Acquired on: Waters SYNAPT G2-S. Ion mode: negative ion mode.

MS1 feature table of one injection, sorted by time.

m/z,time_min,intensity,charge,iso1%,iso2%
137.023,1.25,3.5e2,-,-,-
245.067,1.25,3.4e2,-,-,-
117.055,1.27,3.3e3,-,-,-
202.072,1.27,2.5e3,-,-,-
188.986,1.27,2.4e3,-,-,-
139.040,1.27,1.5e3,-,-,-
343.069,1.27,1.0e3,-,-,-
124.016,1.27,9.3e2,-,-,-
183.029,1.27,9.1e2,-,-,-
136.040,1.27,7.7e2,-,-,-
519.101,1.27,7.4e2,1,40,-
158.082,1.27,3.8e2,-,-,-
109.029,1.27,3.6e2,-,-,-
323.092,1.27,3.0e2,-,-,-
230.856,1.27,2.1e2,-,-,-
234.008,1.29,4.3e3,-,-,-
657.100,1.29,2.8e3,-,-,-
481.071,1.29,2.1e3,-,-,-
101.024,1.29,2.0e3,-,-,-
231.991,1.29,1.8e3,-,-,-
243.099,1.29,1.2e3,-,-,-
133.050,1.29,6.6e2,-,-,-
355.068,1.29,6.5e2,-,-,-
614.247,1.29,4.2e2,-,-,-
344.041,1.32,2.5e3,-,-,-
258.992,1.32,1.7e3,-,-,-
471.927,1.32,1.6e3,-,-,-
479.085,1.32,1.4e3,-,-,-
130.087,1.32,1.1e3,-,-,-
263.023,1.32,1.0e3,-,-,-
232.028,1.32,1.0e3,-,-,-
179.035,1.32,1.0e3,-,-,-
134.047,1.32,8.5e2,-,-,-
295.131,1.32,6.5e2,-,-,-
470.094,1.32,4.4e2,-,-,-
250.040,1.33,2.1e3,-,-,-
383.120,1.33,1.8e3,-,-,-
147.066,1.33,1.2e3,-,-,-
369.008,1.33,8.8e2,-,-,-
114.092,1.33,6.1e2,-,-,-
340.068,1.33,4.7e2,-,-,-
512.070,1.33,3.6e2,-,-,-
166.975,1.33,3.5e2,-,-,-
186.077,1.35,2.8e3,-,-,-
248.971,1.35,1.6e3,-,-,-
142.087,1.35,9.6e2,-,-,-
273.062,1.35,3.4e2,-,-,-
218.012,1.35,2.8e2,-,-,-
108.045,1.37,2.5e3,-,-,-
169.014,1.37,5.6e2,-,-,-
660.181,1.37,3.2e2,-,-,-
252.055,1.39,3.8e3,-,-,-
200.002,1.39,1.3e3,-,-,-
155.035,1.39,7.2e2,-,-,-
249.062,1.39,3.6e2,-,-,-
358.078,1.40,3.2e3,1,16,-
143.035,1.40,2.4e3,-,-,-
230.013,1.40,1.5e3,-,-,-
281.089,1.40,1.4e3,-,-,-
238.084,1.40,1.4e3,-,-,-
195.077,1.40,1.1e3,-,-,-
663.133,1.40,1.0e3,-,-,-
193.035,1.40,9.8e2,-,-,-
351.038,1.40,8.1e2,-,-,-
213.088,1.40,6.8e2,-,-,-
269.127,1.40,6.5e2,-,-,-
178.051,1.40,6.0e2,-,-,-
323.098,1.40,5.6e2,-,-,-
231.098,1.40,3.8e2,-,-,-
291.018,1.40,3.4e2,-,-,-
331.069,1.40,2.7e2,-,-,-
254.065,1.40,2.4e2,-,-,-
144.066,1.42,2.7e3,-,-,-
326.052,1.42,2.6e3,-,-,-
373.102,1.42,1.3e3,-,-,-
145.050,1.42,9.1e2,-,-,-
102.056,1.42,7.8e2,-,-,-
301.104,1.42,7.3e2,-,-,-
100.077,1.42,4.0e2,-,-,-
292.140,1.42,4.0e2,-,-,-
131.033,1.42,2.1e2,-,-,-
432.985,1.44,3.9e3,-,-,-
493.085,1.44,2.2e3,-,-,-
343.916,1.44,1.5e3,1,18,-
278.071,1.44,1.1e3,-,-,-
481.109,1.44,1.0e3,-,-,-
188.093,1.44,6.3e2,-,-,-
157.014,1.44,4.4e2,-,-,-
202.108,1.44,3.7e2,-,-,-
716.228,1.44,2.3e2,-,-,-
263.023,1.45,3.7e3,-,-,-
170.045,1.45,1.9e3,-,-,-
141.055,1.45,1.9e3,-,-,-
250.039,1.45,1.5e3,-,-,-
126.056,1.45,1.1e3,-,-,-
290.088,1.45,1.0e3,-,-,-
226.013,1.45,7.9e2,-,-,-
259.094,1.45,6.4e2,-,-,-
267.067,1.45,6.3e2,-,-,-
254.992,1.45,4.7e2,-,-,-
341.086,1.45,3.4e2,-,-,-
205.071,1.47,2.6e3,-,-,-
340.068,1.47,2.2e3,-,-,-
232.028,1.47,1.9e3,-,-,-
241.083,1.47,1.4e3,-,-,-
172.098,1.47,1.2e3,-,-,-
398.146,1.47,8.0e2,-,-,-
387.095,1.47,6.7e2,-,-,-
188.056,1.47,5.8e2,-,-,-
254.989,1.47,4.9e2,-,-,-
188.002,1.50,3.9e3,-,-,-
278.000,1.50,2.9e3,-,-,-
245.061,1.50,2.3e3,-,-,-
501.066,1.50,2.0e3,-,-,-
519.100,1.50,1.9e3,-,-,-
479.084,1.50,1.5e3,1,36,-
299.077,1.50,1.4e3,-,-,-
286.093,1.50,1.1e3,-,-,-
123.009,1.50,1.0e3,-,-,-
207.044,1.50,8.5e2,-,-,-
241.046,1.50,7.3e2,-,-,-
227.067,1.50,4.5e2,-,-,-
469.548,1.50,3.9e2,-,-,-
387.050,1.50,2.5e2,-,-,-
289.056,1.52,4.0e3,-,-,-
248.023,1.52,7.3e2,-,-,-
197.045,1.52,6.0e2,-,-,-
262.002,1.52,3.9e2,-,-,-
548.103,1.52,3.9e2,-,-,-
345.081,1.52,3.9e2,-,-,-
327.128,1.52,3.8e2,-,-,-
339.034,1.52,3.4e2,-,-,-
203.997,1.53,4.2e3,-,-,-
215.002,1.53,4.0e3,-,-,-
265.093,1.53,3.8e3,-,-,-
213.088,1.53,3.1e3,-,-,-
219.077,1.53,1.4e3,-,-,-
224.963,1.53,9.6e2,-,-,-
208.989,1.53,8.1e2,-,-,-
467.092,1.53,7.8e2,-,-,-
279.014,1.53,3.3e2,-,-,-
165.020,1.53,2.4e2,-,-,-
187.007,1.55,4.4e3,-,-,-
297.119,1.55,4.2e3,-,-,-
454.193,1.55,3.8e3,-,-,-
120.012,1.55,2.9e3,-,-,-
251.114,1.55,1.9e3,-,-,-
192.981,1.55,1.7e3,-,-,-
171.066,1.55,1.6e3,-,-,-
227.056,1.55,1.5e3,-,-,-
135.045,1.55,1.5e3,-,-,-
266.034,1.55,1.2e3,-,-,-
287.089,1.55,9.2e2,-,-,-
389.108,1.55,8.4e2,-,-,-
274.130,1.55,8.4e2,-,-,-
151.040,1.55,6.5e2,-,-,-
128.071,1.55,6.4e2,-,-,-
200.986,1.55,6.0e2,-,-,-
481.058,1.55,5.9e2,-,-,-
279.072,1.55,4.9e2,-,-,-
107.050,1.55,2.5e2,-,-,-
162.023,1.57,4.1e3,-,-,-
309.119,1.57,3.6e3,-,-,-
220.993,1.57,1.7e3,-,-,-
440.084,1.57,1.4e3,-,-,-
331.097,1.57,1.1e3,-,-,-
354.083,1.57,1.1e3,-,-,-
196.026,1.57,7.8e2,-,-,-
341.146,1.57,5.2e2,-,-,-
300.119,1.57,4.6e2,-,-,-
290.033,1.57,4.6e2,-,-,-
394.079,1.57,3.8e2,-,-,-
388.091,1.57,3.5e2,-,-,-
486.087,1.57,3.3e2,-,-,-
220.976,1.59,3.3e3,-,-,-
540.243,1.59,2.5e3,-,-,-
172.061,1.59,1.8e3,-,-,-
243.050,1.59,1.2e3,-,-,-
177.009,1.59,6.6e2,-,-,-
381.049,1.59,5.1e2,-,-,-
249.099,1.59,4.3e2,-,-,-
212.055,1.59,2.7e2,-,-,-
160.061,1.60,4.2e3,-,-,-
158.082,1.60,2.5e3,-,-,-
184.061,1.60,2.5e3,-,-,-
368.099,1.60,7.7e2,-,-,-
427.134,1.60,5.8e2,-,-,-
266.097,1.60,5.4e2,-,-,-
189.040,1.62,2.9e3,-,-,-
244.083,1.62,2.7e3,-,-,-
337.077,1.62,2.6e3,-,-,-
160.040,1.62,1.9e3,-,-,-
424.086,1.62,9.8e2,-,-,-
127.040,1.62,7.5e2,-,-,-
185.046,1.62,6.3e2,-,-,-
141.019,1.62,5.9e2,-,-,-
285.109,1.62,5.5e2,-,-,-
178.052,1.62,4.5e2,-,-,-
192.023,1.62,4.4e2,-,-,-
141.055,1.62,4.3e2,-,-,-
139.040,1.64,4.1e3,-,-,-
452.084,1.64,1.8e3,-,-,-
320.092,1.64,1.7e3,-,-,-
224.057,1.64,1.7e3,-,-,-
204.087,1.64,1.4e3,-,-,-
234.991,1.64,1.3e3,-,-,-
232.082,1.64,1.2e3,-,-,-
213.087,1.64,1.2e3,-,-,-
335.098,1.64,9.5e2,-,-,-
179.056,1.64,6.9e2,-,-,-
200.056,1.64,6.4e2,-,-,-
352.064,1.64,3.1e2,-,-,-
253.083,1.65,4.3e3,-,-,-
250.075,1.65,3.8e3,-,-,-
305.045,1.65,3.7e3,-,-,-
143.035,1.65,3.7e3,-,-,-
435.079,1.65,2.6e3,-,-,-
302.084,1.65,1.3e3,-,-,-
197.045,1.65,1.3e3,-,-,-
121.030,1.65,1.3e3,-,-,-
382.120,1.65,1.2e3,-,-,-
340.068,1.65,1.1e3,-,-,-
299.125,1.65,7.8e2,-,-,-
301.031,1.65,6.5e2,-,-,-
360.140,1.65,6.0e2,-,-,-
165.056,1.65,5.1e2,-,-,-
379.034,1.65,3.6e2,-,-,-
405.101,1.65,3.6e2,-,-,-
149.026,1.65,3.5e2,-,-,-
459.080,1.65,3.0e2,-,-,-
156.066,1.65,2.4e2,-,-,-
347.098,1.68,2.7e3,-,-,-
273.061,1.68,2.4e3,-,-,-
429.152,1.68,2.1e3,-,-,-
286.093,1.68,1.3e3,-,-,-
213.040,1.68,1.2e3,-,-,-
361.115,1.68,1.1e3,-,-,-
201.040,1.68,7.3e2,-,-,-
231.992,1.68,5.5e2,-,-,-
137.024,1.70,4.3e3,-,-,-
115.040,1.70,2.9e3,-,-,-
296.100,1.70,2.6e3,-,-,-
288.019,1.70,1.7e3,-,-,-
283.044,1.70,1.2e3,-,-,-
606.130,1.70,8.7e2,-,-,-
299.041,1.70,8.5e2,-,-,-
293.088,1.72,3.8e3,-,-,-
230.013,1.72,3.6e3,-,-,-
491.105,1.72,2.5e3,-,-,-
243.135,1.72,2.5e3,-,-,-
129.055,1.72,2.2e3,-,-,-
390.083,1.72,2.0e3,-,-,-
419.120,1.72,1.9e3,-,-,-
357.082,1.72,1.7e3,-,-,-
308.081,1.72,1.3e3,-,-,-
228.088,1.72,1.2e3,-,-,-
260.023,1.72,1.2e3,-,-,-
375.090,1.72,1.1e3,-,-,-
417.102,1.72,9.4e2,-,-,-
355.068,1.72,8.0e2,-,-,-
242.067,1.72,6.8e2,-,-,-
268.079,1.72,5.4e2,-,-,-
166.051,1.72,4.5e2,-,-,-
416.096,1.72,3.5e2,-,-,-
142.051,1.73,3.4e3,-,-,-
173.009,1.73,3.4e3,-,-,-
471.163,1.73,2.9e3,-,-,-
341.092,1.73,2.2e3,-,-,-
256.083,1.73,1.8e3,-,-,-
227.067,1.73,1.5e3,-,-,-
246.098,1.73,1.5e3,-,-,-
339.075,1.73,1.4e3,-,-,-
246.008,1.73,1.4e3,-,-,-
351.129,1.73,1.2e3,-,-,-
257.066,1.73,9.0e2,-,-,-
398.109,1.73,8.2e2,-,-,-
607.153,1.73,7.5e2,-,-,-
155.035,1.73,6.3e2,-,-,-
230.997,1.75,4.3e3,-,-,-
183.066,1.75,4.0e3,-,-,-
265.083,1.75,3.9e3,-,-,-
347.146,1.75,2.8e3,-,-,-
103.003,1.75,2.3e3,-,-,-
157.014,1.75,2.2e3,-,-,-
265.003,1.75,2.2e3,-,-,-
306.066,1.75,2.1e3,-,-,-
285.025,1.75,2.0e3,-,-,-
320.080,1.75,2.0e3,-,-,-
123.045,1.75,1.9e3,-,-,-
159.031,1.75,1.9e3,-,-,-
331.103,1.75,1.7e3,-,-,-
117.019,1.75,1.5e3,-,-,-
273.109,1.75,1.5e3,-,-,-
336.075,1.75,1.5e3,-,-,-
377.108,1.75,1.4e3,-,-,-
271.991,1.75,1.4e3,-,-,-
367.034,1.75,1.3e3,-,-,-
292.049,1.75,1.3e3,-,-,-
261.055,1.75,1.3e3,-,-,-
288.109,1.75,1.2e3,-,-,-
533.151,1.75,8.6e2,-,-,-
287.034,1.75,8.6e2,-,-,-
169.050,1.75,6.2e2,-,-,-
323.092,1.75,4.1e2,-,-,-
187.108,1.77,4.2e3,-,-,-
276.055,1.77,4.1e3,-,-,-
162.023,1.77,3.9e3,-,-,-
305.045,1.77,3.5e3,-,-,-
232.028,1.77,2.8e3,-,-,-
141.019,1.77,2.7e3,-,-,-
563.162,1.77,2.3e3,-,-,-
323.135,1.77,2.3e3,-,-,-
373.115,1.77,2.3e3,-,-,-
241.047,1.77,2.1e3,-,-,-
218.013,1.77,1.6e3,-,-,-
435.025,1.77,1.3e3,-,-,-
466.099,1.77,1.2e3,-,-,-
341.147,1.77,1.1e3,-,-,-
243.992,1.77,1.0e3,-,-,-
262.039,1.77,9.2e2,-,-,-
349.113,1.77,8.9e2,-,-,-
366.084,1.77,8.3e2,-,-,-
393.050,1.77,6.4e2,-,-,-
165.067,1.77,6.2e2,-,-,-
159.066,1.77,5.4e2,-,-,-
359.062,1.79,4.3e3,-,-,-
319.061,1.79,3.6e3,-,-,-
290.034,1.79,3.1e3,-,-,-
329.087,1.79,2.7e3,-,-,-
345.082,1.79,2.6e3,-,-,-
605.138,1.79,2.5e3,-,-,-
178.984,1.79,2.5e3,-,-,-
343.104,1.79,1.8e3,-,-,-
429.103,1.79,1.5e3,-,-,-
275.070,1.79,1.4e3,-,-,-
150.055,1.79,1.2e3,-,-,-
225.041,1.79,9.7e2,-,-,-
293.033,1.79,9.7e2,-,-,-
198.077,1.79,8.4e2,-,-,-
332.146,1.79,8.1e2,-,-,-
445.099,1.79,7.9e2,-,-,-
195.031,1.79,7.4e2,-,-,-
211.027,1.79,7.1e2,-,-,-
479.099,1.79,7.0e2,-,-,-
381.045,1.79,5.9e2,-,-,-
157.051,1.79,5.2e2,-,-,-
247.082,1.79,3.8e2,-,-,-
509.103,1.80,4.4e3,-,-,-
277.039,1.80,4.2e3,-,-,-
172.061,1.80,3.8e3,-,-,-
414.109,1.80,2.7e3,-,-,-
403.125,1.80,2.6e3,-,-,-
310.097,1.80,2.5e3,-,-,-
147.012,1.80,2.2e3,-,-,-
330.084,1.80,2.2e3,-,-,-
253.119,1.80,2.1e3,-,-,-
175.061,1.80,1.7e3,-,-,-
487.156,1.80,1.6e3,-,-,-
269.033,1.80,1.3e3,-,-,-
244.028,1.80,1.2e3,-,-,-
385.124,1.80,1.1e3,-,-,-
314.136,1.80,1.0e3,-,-,-
236.058,1.80,9.7e2,-,-,-
111.045,1.80,8.9e2,-,-,-
169.014,1.80,8.4e2,-,-,-
230.104,1.80,7.0e2,-,-,-
363.088,1.80,6.0e2,-,-,-
467.090,1.80,6.0e2,-,-,-
387.091,1.80,6.0e2,-,-,-
236.092,1.80,5.6e2,-,-,-
258.044,1.82,3.9e3,-,-,-
379.069,1.82,3.4e3,-,-,-
246.044,1.82,3.2e3,-,-,-
373.078,1.82,2.8e3,-,-,-
509.061,1.82,2.8e3,-,-,-
325.097,1.82,2.7e3,-,-,-
124.040,1.82,2.6e3,-,-,-
165.055,1.82,2.5e3,-,-,-
227.056,1.82,1.9e3,-,-,-
359.098,1.82,1.9e3,-,-,-
301.141,1.82,1.7e3,-,-,-
347.092,1.82,1.2e3,-,-,-
333.028,1.82,1.2e3,-,-,-
145.014,1.82,1.1e3,-,-,-
291.108,1.82,9.2e2,-,-,-
391.125,1.82,7.9e2,-,-,-
161.081,1.82,5.6e2,-,-,-
389.073,1.84,4.2e3,-,-,-
241.035,1.84,3.6e3,-,-,-
227.997,1.84,3.6e3,-,-,-
275.113,1.84,3.6e3,-,-,-
109.029,1.84,3.5e3,-,-,-
131.035,1.84,2.9e3,-,-,-
371.098,1.84,2.6e3,-,-,-
262.987,1.84,2.4e3,-,-,-
447.116,1.84,2.1e3,-,-,-
186.077,1.84,2.0e3,-,-,-
399.093,1.84,1.9e3,-,-,-
270.109,1.84,1.8e3,-,-,-
226.072,1.84,1.8e3,-,-,-
